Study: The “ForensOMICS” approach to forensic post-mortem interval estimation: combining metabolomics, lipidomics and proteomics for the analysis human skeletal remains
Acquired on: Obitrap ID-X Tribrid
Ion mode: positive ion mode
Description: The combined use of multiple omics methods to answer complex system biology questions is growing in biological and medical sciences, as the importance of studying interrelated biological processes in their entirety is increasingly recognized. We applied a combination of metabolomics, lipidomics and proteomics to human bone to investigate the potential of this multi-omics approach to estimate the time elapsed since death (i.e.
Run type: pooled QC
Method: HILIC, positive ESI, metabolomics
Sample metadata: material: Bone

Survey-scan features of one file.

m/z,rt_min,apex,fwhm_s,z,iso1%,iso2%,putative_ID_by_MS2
998.1752,2.24,8.3e5,6,1,31,-,
284.3306,2.24,5.9e5,3,1,18,-,
710.8246,2.24,5.1e5,6,-,-,-,
998.6770,2.24,4.9e5,6,-,-,-,
266.1359,2.27,1.2e6,5,1,13,-,
685.8026,2.27,1.1e6,6,3,100,-,
256.2995,2.27,1.1e6,3,1,18,-,C17H38N+
724.4975,2.27,9.3e5,6,3,115,-,
700.8128,2.27,7.3e5,6,3,87,-,
244.1539,2.27,5.0e5,5,1,15,-,C12H22NO4+
739.1730,2.30,4.7e5,6,3,108,-,
134.0631,2.30,4.5e5,5,-,-,-,C5H12NOS+
114.0910,2.31,2.9e6,3,1,6,-,C6H12NO+
258.2787,2.31,1.0e6,3,1,21,-,
700.4783,2.31,5.8e5,7,1,33,-,
396.3472,2.32,5.9e5,7,1,35,-,
715.1537,2.32,4.8e5,5,3,95,-,
586.4460,2.34,4.9e5,5,1,37,-,
290.2474,2.35,1.1e6,3,1,24,-,C19H32NO+
549.4153,2.35,7.9e5,27,-,-,-,
297.1668,2.36,4.4e5,6,-,-,-,
230.2475,2.38,3.8e6,4,1,16,-,
226.1434,2.38,8.7e5,5,1,14,-,C12H20NO3+
604.4565,2.38,6.2e5,5,1,43,-,C36H62NO6+
210.1098,2.38,5.4e5,5,-,-,-,
214.2526,2.38,4.3e5,5,1,15,-,
200.2370,2.39,2.9e6,4,1,14,-,C13H30N+
170.1173,2.39,9.1e5,5,1,9,-,C9H16NO2+
296.1699,2.44,5.6e5,4,-,-,-,C12H26NO7+
308.2215,2.47,2.0e7,4,1,21,2,C18H30NO3+
324.2164,2.48,1.1e6,8,1,19,-,C18H30NO4+
293.2107,2.60,1.1e6,3,1,16,-,C18H29O3+
311.2213,2.60,8.9e5,3,-,-,-,
344.1816,2.60,5.8e5,3,-,-,-,
351.2164,2.60,4.7e5,3,-,-,-,
371.1604,2.60,4.7e5,2,-,-,-,
369.2257,2.60,4.6e5,5,-,-,-,
227.1387,2.60,4.5e5,3,-,-,-,C11H19N2O3+
385.3792,2.60,8.7e5,3,-,-,-,
335.1709,2.60,7.0e5,3,-,-,-,
